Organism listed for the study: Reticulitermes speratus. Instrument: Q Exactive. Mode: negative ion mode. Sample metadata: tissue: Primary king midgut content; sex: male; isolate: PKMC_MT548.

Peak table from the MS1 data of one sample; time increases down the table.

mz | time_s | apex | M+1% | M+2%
550.7982 | 156 | 3.7e4 | - | -
447.8506 | 156 | 3.5e4 | - | -
253.9186 | 156 | 2.9e4 | - | -
429.8766 | 156 | 2.7e4 | - | -
591.7610 | 156 | 2.6e4 | - | -
289.9362 | 156 | 2.6e4 | - | -
420.8254 | 156 | 2.4e4 | - | -
295.9145 | 156 | 2.4e4 | - | -
290.8539 | 156 | 2.4e4 | - | -
435.8932 | 156 | 2.3e4 | - | -
494.8206 | 156 | 2.2e4 | - | -
365.9105 | 156 | 1.9e4 | - | -
408.8807 | 156 | 1.8e4 | - | -
262.8584 | 156 | 1.6e4 | - | -
379.8388 | 156 | 1.6e4 | - | -
424.9862 | 157 | 3.9e4 | - | -
359.8710 | 157 | 3.3e4 | - | -
325.9058 | 157 | 3.1e4 | - | -
482.8382 | 157 | 2.8e4 | - | -
572.7886 | 157 | 2.7e4 | - | -
437.8475 | 157 | 2.0e4 | - | -
280.9828 | 157 | 2.0e4 | - | -
336.8792 | 157 | 1.6e4 | - | -
521.8444 | 160 | 3.5e4 | - | -
297.9589 | 160 | 2.6e4 | - | -
431.8788 | 160 | 2.4e4 | - | -
313.8714 | 160 | 1.5e4 | - | -
475.8488 | 162 | 3.1e4 | - | -
453.8575 | 162 | 3.0e4 | - | -
556.8144 | 162 | 2.7e4 | - | -
237.9301 | 162 | 1.8e4 | - | -
317.8476 | 162 | 1.5e4 | - | -
359.9735 | 162 | 1.4e4 | - | -
585.8195 | 162 | 1.4e4 | - | -
265.8509 | 165 | 2.0e4 | - | -
301.1649 | 165 | 2.0e4 | - | -
230.9858 | 165 | 2.0e4 | - | -
389.9081 | 165 | 1.9e4 | - | -
348.9142 | 165 | 1.7e4 | - | -
461.8051 | 165 | 1.7e4 | - | -
226.9611 | 165 | 1.7e4 | - | -
403.8660 | 165 | 1.7e4 | - | -
369.8875 | 165 | 1.6e4 | - | -
382.9398 | 165 | 1.6e4 | - | -
225.9595 | 165 | 1.5e4 | - | -
410.9345 | 165 | 1.3e4 | - | -
229.8738 | 167 | 3.6e4 | - | -
233.9464 | 167 | 3.2e4 | - | -
493.8191 | 167 | 2.1e4 | - | -
277.8766 | 167 | 1.5e4 | - | -
446.9057 | 167 | 1.5e4 | - | -
239.1284 | 167 | 1.4e4 | - | -
309.9209 | 169 | 3.3e4 | - | -
501.8578 | 169 | 3.0e4 | - | -
382.8848 | 169 | 2.3e4 | - | -
410.8119 | 169 | 2.1e4 | - | -
427.8842 | 169 | 1.8e4 | - | -
273.8814 | 169 | 1.5e4 | - | -
248.9602 | 171 | 3.2e4 | - | -
280.9674 | 171 | 3.1e4 | - | -
439.8875 | 171 | 3.1e4 | - | -
375.8775 | 171 | 2.4e4 | - | -
268.1919 | 171 | 2.0e4 | - | -
306.0764 | 171 | 1.8e4 | - | -
366.8868 | 171 | 1.8e4 | - | -
411.8380 | 171 | 1.4e4 | - | -
283.9295 | 171 | 1.3e4 | - | -
417.8554 | 173 | 3.2e4 | - | -
520.7764 | 173 | 2.7e4 | - | -
451.8662 | 173 | 2.1e4 | - | -
277.1443 | 173 | 1.9e4 | - | -
532.9245 | 173 | 1.6e4 | - | -
330.8990 | 173 | 1.6e4 | - | -
291.0289 | 173 | 1.6e4 | - | -
306.9446 | 173 | 1.4e4 | - | -
384.8851 | 173 | 1.3e4 | - | -
449.8632 | 174 | 2.0e4 | - | -
521.8117 | 176 | 3.4e4 | - | -
466.8165 | 176 | 2.9e4 | - | -
339.8380 | 176 | 2.6e4 | - | -
325.2018 | 176 | 2.5e4 | - | -
384.8580 | 176 | 2.4e4 | - | -
533.8053 | 176 | 2.3e4 | - | -
284.9501 | 176 | 2.2e4 | - | -
511.8179 | 176 | 2.2e4 | - | -
296.9133 | 176 | 2.0e4 | - | -
350.8672 | 176 | 1.8e4 | - | -
566.7713 | 176 | 1.8e4 | - | -
318.9068 | 176 | 1.7e4 | - | -
268.8737 | 176 | 1.6e4 | - | -
379.8770 | 176 | 1.5e4 | - | -
386.8818 | 176 | 1.4e4 | - | -
504.8026 | 179 | 3.6e4 | - | -
402.9262 | 179 | 2.2e4 | - | -
309.8792 | 179 | 1.7e4 | - | -
457.8343 | 179 | 1.7e4 | - | -
359.9732 | 179 | 1.4e4 | - | -
491.8237 | 179 | 1.4e4 | - | -
352.2488 | 181 | 2.0e4 | - | -
316.9475 | 181 | 1.8e4 | - | -
257.9132 | 181 | 1.7e4 | - | -
371.8489 | 181 | 1.4e4 | - | -
231.0060 | 181 | 1.3e4 | - | -
475.8080 | 183 | 2.6e4 | - | -
414.9116 | 183 | 2.5e4 | - | -
334.9498 | 183 | 1.8e4 | - | -
300.9621 | 183 | 1.6e4 | - | -
232.9880 | 183 | 1.3e4 | - | -
469.8648 | 185 | 3.6e4 | - | -
262.0148 | 185 | 2.1e4 | - | -
471.2411 | 187 | 3.6e4 | - | -
359.1289 | 187 | 3.0e4 | - | -
246.9651 | 187 | 2.8e4 | - | -
430.9208 | 187 | 2.5e4 | - | -
500.7832 | 187 | 1.8e4 | - | -
377.9083 | 187 | 1.7e4 | - | -
296.9975 | 187 | 1.7e4 | - | -
416.8779 | 189 | 2.2e4 | - | -
342.1173 | 189 | 1.7e4 | - | -
380.8998 | 189 | 1.6e4 | - | -
444.9104 | 189 | 1.6e4 | - | -
281.1429 | 189 | 1.4e4 | - | -
421.8691 | 189 | 1.4e4 | - | -
430.8624 | 189 | 1.4e4 | - | -
459.8368 | 191 | 2.7e4 | - | -
462.8790 | 191 | 2.2e4 | - | -
472.9050 | 191 | 1.6e4 | - | -
280.9259 | 193 | 3.0e4 | - | -
573.7881 | 193 | 2.3e4 | - | -
348.8904 | 193 | 1.7e4 | - | -
455.8810 | 193 | 1.7e4 | - | -
434.8949 | 193 | 1.5e4 | - | -
348.9547 | 193 | 1.5e4 | - | -
463.8518 | 193 | 1.5e4 | - | -
405.2640 | 195 | 2.7e4 | - | -
321.9045 | 195 | 2.3e4 | - | -
231.8710 | 195 | 2.1e4 | - | -
285.2072 | 195 | 1.9e4 | - | -
527.8608 | 195 | 1.9e4 | - | -
338.1947 | 195 | 1.5e4 | - | -
342.9472 | 197 | 3.9e4 | - | -
265.8508 | 197 | 1.9e4 | - | -
342.8972 | 197 | 1.5e4 | - | -
410.9344 | 197 | 1.5e4 | - | -
294.9544 | 197 | 1.4e4 | - | -
260.9828 | 199 | 1.9e4 | - | -
238.9964 | 199 | 1.5e4 | - | -
296.9475 | 201 | 1.7e4 | - | -
453.7868 | 201 | 1.5e4 | - | -
320.9074 | 201 | 1.3e4 | - | -
411.8381 | 201 | 1.3e4 | - | -
304.9388 | 203 | 1.7e4 | - | -
241.0116 | 203 | 1.6e4 | - | -
316.8965 | 203 | 1.6e4 | - | -
495.8436 | 203 | 1.5e4 | - | -
232.8972 | 203 | 1.4e4 | - | -
389.8724 | 203 | 1.3e4 | - | -
323.0284 | 205 | 2.2e4 | - | -
520.7764 | 205 | 1.8e4 | - | -
307.8904 | 205 | 1.7e4 | - | -
575.7857 | 205 | 1.6e4 | - | -
360.9550 | 205 | 1.5e4 | - | -
321.8721 | 205 | 1.5e4 | - | -
369.9216 | 205 | 1.5e4 | - | -
457.8794 | 207 | 1.9e4 | - | -
387.8330 | 207 | 1.6e4 | - | -
342.8544 | 207 | 1.6e4 | - | -
521.2132 | 207 | 1.3e4 | - | -
572.7895 | 209 | 2.2e4 | - | -
309.1707 | 210 | 2.9e4 | - | -
591.7609 | 210 | 1.8e4 | - | -
293.9077 | 210 | 1.6e4 | - | -
353.8637 | 210 | 1.4e4 | - | -
426.8323 | 210 | 1.4e4 | - | -
442.8336 | 210 | 1.3e4 | - | -
457.7841 | 210 | 1.3e4 | - | -
660.7096 | 212 | 3.3e4 | - | -
455.3487 | 212 | 2.9e4 | - | -
381.1498 | 212 | 2.6e4 | - | -
524.8478 | 212 | 2.2e4 | - | -
346.9243 | 212 | 1.8e4 | - | -
318.9065 | 212 | 1.8e4 | - | -
494.7884 | 212 | 1.6e4 | - | -
298.9641 | 212 | 1.5e4 | - | -
488.8782 | 212 | 1.5e4 | - | -
334.8797 | 212 | 1.4e4 | - | -
441.9128 | 212 | 1.3e4 | - | -
529.8018 | 214 | 2.2e4 | - | -
321.9206 | 214 | 1.6e4 | - | -
435.8932 | 214 | 1.3e4 | - | -
309.8793 | 216 | 1.9e4 | - | -
317.8799 | 219 | 2.4e4 | - | -
306.9448 | 219 | 1.8e4 | - | -
391.0314 | 219 | 1.7e4 | - | -
589.7623 | 219 | 1.7e4 | - | -
493.8508 | 219 | 1.6e4 | - | -
380.9263 | 219 | 1.4e4 | - | -
423.8355 | 219 | 1.3e4 | - | -
492.8544 | 220 | 1.8e4 | - | -
465.7859 | 220 | 1.8e4 | - | -
500.7832 | 220 | 1.6e4 | - | -
446.9056 | 220 | 1.3e4 | - | -
486.7872 | 222 | 2.0e4 | - | -
299.8820 | 222 | 1.4e4 | - | -
478.8487 | 224 | 1.6e4 | - | -
360.8807 | 224 | 1.5e4 | - | -
345.8926 | 224 | 1.5e4 | - | -
537.8193 | 224 | 1.4e4 | - | -
473.8392 | 226 | 2.0e4 | - | -
703.2620 | 226 | 2.0e4 | - | -
350.8675 | 226 | 1.6e4 | - | -
285.2072 | 226 | 1.4e4 | - | -
480.9888 | 226 | 1.4e4 | - | -
496.7881 | 227 | 2.1e4 | - | -
463.8155 | 227 | 2.0e4 | - | -
363.9037 | 227 | 1.4e4 | - | -
278.9873 | 227 | 1.3e4 | - | -
277.1444 | 229 | 1.7e4 | - | -
387.8329 | 229 | 1.5e4 | - | -
520.8308 | 229 | 1.3e4 | - | -
350.9233 | 231 | 2.2e4 | - | -
339.8575 | 231 | 1.5e4 | - | -
296.9129 | 234 | 2.4e4 | - | -
520.7762 | 234 | 1.5e4 | - | -
249.1129 | 234 | 1.5e4 | - | -
474.8334 | 236 | 2.9e4 | - | -
452.7893 | 236 | 2.1e4 | - | -
512.7921 | 236 | 1.7e4 | - | -
469.1375 | 236 | 1.7e4 | - | -
342.8976 | 236 | 1.3e4 | - | -
410.9343 | 236 | 1.3e4 | - | -
342.8543 | 237 | 3.1e4 | - | -
323.9103 | 237 | 2.4e4 | - | -
295.9146 | 237 | 2.2e4 | - | -
318.8940 | 237 | 2.0e4 | - | -
348.8906 | 237 | 1.7e4 | - | -
313.2384 | 237 | 1.7e4 | - | -
346.9241 | 237 | 1.3e4 | - | -
566.7711 | 239 | 2.8e4 | - | -
417.8542 | 239 | 2.7e4 | - | -
396.8377 | 239 | 2.3e4 | - | -
379.8772 | 239 | 2.3e4 | - | -
470.8143 | 239 | 1.5e4 | - | -
444.8879 | 241 | 1.9e4 | - | -
397.8532 | 241 | 1.8e4 | - | -
518.8310 | 241 | 1.6e4 | - | -
315.8504 | 241 | 1.6e4 | - | -
353.8639 | 241 | 1.5e4 | - | -
383.8555 | 241 | 1.5e4 | - | -
410.8115 | 241 | 1.4e4 | - | -
508.7964 | 242 | 1.7e4 | - | -
478.8483 | 242 | 1.6e4 | - | -
273.8815 | 242 | 1.5e4 | - | -
291.0287 | 242 | 1.3e4 | - | -
334.9502 | 244 | 2.0e4 | - | -
362.8643 | 244 | 1.8e4 | - | -
241.0115 | 244 | 1.8e4 | - | -
426.9083 | 244 | 1.7e4 | - | -
505.8296 | 244 | 1.7e4 | - | -
412.8813 | 244 | 1.6e4 | - | -
406.8463 | 246 | 3.5e4 | - | -
257.1757 | 246 | 2.7e4 | - | -
379.1372 | 246 | 2.7e4 | - | -
237.0000 | 246 | 2.3e4 | - | -
297.8272 | 246 | 2.2e4 | - | -
398.8379 | 246 | 2.1e4 | - | -
533.8060 | 246 | 1.8e4 | - | -
391.8173 | 246 | 1.8e4 | - | -
263.9554 | 246 | 1.6e4 | - | -
408.8230 | 246 | 1.6e4 | - | -
285.2072 | 246 | 1.6e4 | - | -
317.8799 | 246 | 1.5e4 | - | -
298.9640 | 246 | 1.4e4 | - | -
492.8204 | 248 | 2.3e4 | - | -
299.8820 | 248 | 1.8e4 | - | -
408.8439 | 248 | 1.5e4 | - | -
344.8524 | 248 | 1.4e4 | - | -
275.9059 | 250 | 2.9e4 | - | -
431.8786 | 250 | 2.3e4 | - | -
439.8131 | 250 | 2.1e4 | - | -
276.9068 | 250 | 1.6e4 | - | -
521.8118 | 250 | 1.6e4 | - | -
573.7887 | 250 | 1.6e4 | - | -
401.8826 | 250 | 1.4e4 | - | -
396.8905 | 252 | 2.7e4 | - | -
252.9966 | 252 | 2.0e4 | - | -
480.9895 | 252 | 1.7e4 | - | -
267.9103 | 252 | 1.4e4 | - | -
262.9117 | 254 | 2.3e4 | - | -
316.8966 | 254 | 1.7e4 | - | -
229.9368 | 254 | 1.6e4 | - | -
316.9475 | 254 | 1.4e4 | - | -
485.8391 | 255 | 2.3e4 | - | -
348.9139 | 255 | 1.9e4 | - | -
238.9965 | 255 | 1.8e4 | - | -
283.9292 | 255 | 1.7e4 | - | -
274.9604 | 255 | 1.6e4 | - | -
280.9166 | 255 | 1.3e4 | - | -
220.9858 | 257 | 2.8e4 | - | -
329.8659 | 257 | 2.2e4 | - | -
317.8476 | 257 | 1.8e4 | - | -
453.2854 | 259 | 3.3e4 | - | -
494.8200 | 259 | 2.6e4 | - | -
354.0610 | 259 | 2.4e4 | - | -
475.8084 | 259 | 2.0e4 | - | -
286.9697 | 259 | 1.9e4 | - | -
330.8855 | 259 | 1.8e4 | - | -
386.8817 | 259 | 1.6e4 | - | -
339.8572 | 259 | 1.5e4 | - | -
527.8615 | 259 | 1.3e4 | - | -
241.8822 | 259 | 1.3e4 | - | -
336.8798 | 261 | 2.0e4 | - | -
307.9370 | 261 | 1.6e4 | - | -
369.8599 | 263 | 2.7e4 | - | -
517.8320 | 263 | 2.1e4 | - | -
521.2131 | 263 | 2.0e4 | - | -
418.8450 | 263 | 1.7e4 | - | -
389.9082 | 263 | 1.7e4 | - | -
509.7965 | 263 | 1.7e4 | - | -
410.9175 | 263 | 1.3e4 | - | -
500.7837 | 265 | 2.4e4 | - | -
292.9581 | 265 | 1.6e4 | - | -
430.8501 | 267 | 1.6e4 | - | -
343.8933 | 267 | 1.6e4 | - | -
457.8347 | 267 | 1.5e4 | - | -
379.9357 | 267 | 1.5e4 | - | -
457.7834 | 267 | 1.5e4 | - | -
294.9544 | 267 | 1.4e4 | - | -
380.8651 | 268 | 2.5e4 | - | -
318.9067 | 268 | 1.8e4 | - | -
423.8357 | 268 | 1.7e4 | - | -
470.8135 | 268 | 1.5e4 | - | -
539.8213 | 268 | 1.5e4 | - | -
467.8349 | 268 | 1.3e4 | - | -
374.8948 | 270 | 1.8e4 | - | -
232.8971 | 270 | 1.8e4 | - | -
317.8799 | 270 | 1.8e4 | - | -
264.9351 | 270 | 1.7e4 | - | -
511.8179 | 270 | 1.6e4 | - | -
529.8020 | 270 | 1.6e4 | - | -
313.8717 | 270 | 1.5e4 | - | -
225.9598 | 270 | 1.3e4 | - | -
414.9115 | 272 | 2.4e4 | - | -
298.9140 | 272 | 2.2e4 | - | -
377.9083 | 272 | 1.5e4 | - | -
391.0310 | 273 | 1.7e4 | - | -
351.9044 | 273 | 1.6e4 | - | -
402.9384 | 273 | 1.4e4 | - | -
476.8471 | 275 | 3.9e4 | - | -
386.8415 | 275 | 3.4e4 | - | -
387.2861 | 275 | 3.2e4 | - | -
310.8573 | 275 | 3.1e4 | - | -
455.7860 | 275 | 2.9e4 | - | -
469.7799 | 275 | 2.9e4 | - | -
453.8207 | 275 | 2.8e4 | - | -
334.8797 | 275 | 2.7e4 | - | -
333.8947 | 275 | 2.4e4 | - | -
566.7709 | 275 | 2.4e4 | - | -
536.8037 | 275 | 2.3e4 | - | -
326.8521 | 275 | 2.2e4 | - | -
366.8864 | 275 | 2.0e4 | - | -
522.7765 | 275 | 2.0e4 | - | -
412.8816 | 275 | 2.0e4 | - | -
540.3525 | 275 | 2.0e4 | - | -
388.2895 | 275 | 1.8e4 | - | -
463.8147 | 275 | 1.6e4 | - | -
256.9367 | 275 | 1.5e4 | - | -
391.8172 | 275 | 1.5e4 | - | -
343.1239 | 275 | 1.4e4 | - | -
534.7822 | 275 | 1.4e4 | - | -
325.8327 | 275 | 1.3e4 | - | -
384.8856 | 278 | 2.0e4 | - | -
290.0098 | 278 | 1.7e4 | - | -
388.8409 | 278 | 1.6e4 | - | -
362.8644 | 278 | 1.5e4 | - | -
441.8354 | 278 | 1.3e4 | - | -
260.9162 | 281 | 3.4e4 | - | -
468.8165 | 281 | 2.8e4 | - | -
491.8232 | 281 | 1.8e4 | - | -
321.8887 | 281 | 1.5e4 | - | -
302.9425 | 281 | 1.4e4 | - | -
396.9090 | 283 | 2.3e4 | - | -
342.1172 | 283 | 2.0e4 | - | -
332.9404 | 283 | 1.4e4 | - | -
501.3906 | 285 | 1.8e4 | - | -
492.8035 | 285 | 1.8e4 | - | -
389.8927 | 285 | 1.4e4 | - | -
230.9859 | 285 | 1.3e4 | - | -
457.1191 | 287 | 2.4e4 | - | -
410.9345 | 287 | 1.8e4 | - | -
387.8328 | 287 | 1.7e4 | - | -
502.8548 | 287 | 1.7e4 | - | -
342.8971 | 287 | 1.5e4 | - | -
260.9829 | 288 | 1.5e4 | - | -
334.9151 | 288 | 1.4e4 | - | -
475.8486 | 290 | 2.9e4 | - | -
313.8716 | 290 | 2.0e4 | - | -
493.8198 | 292 | 1.7e4 | - | -
320.9066 | 292 | 1.5e4 | - | -
312.9126 | 294 | 3.6e4 | - | -
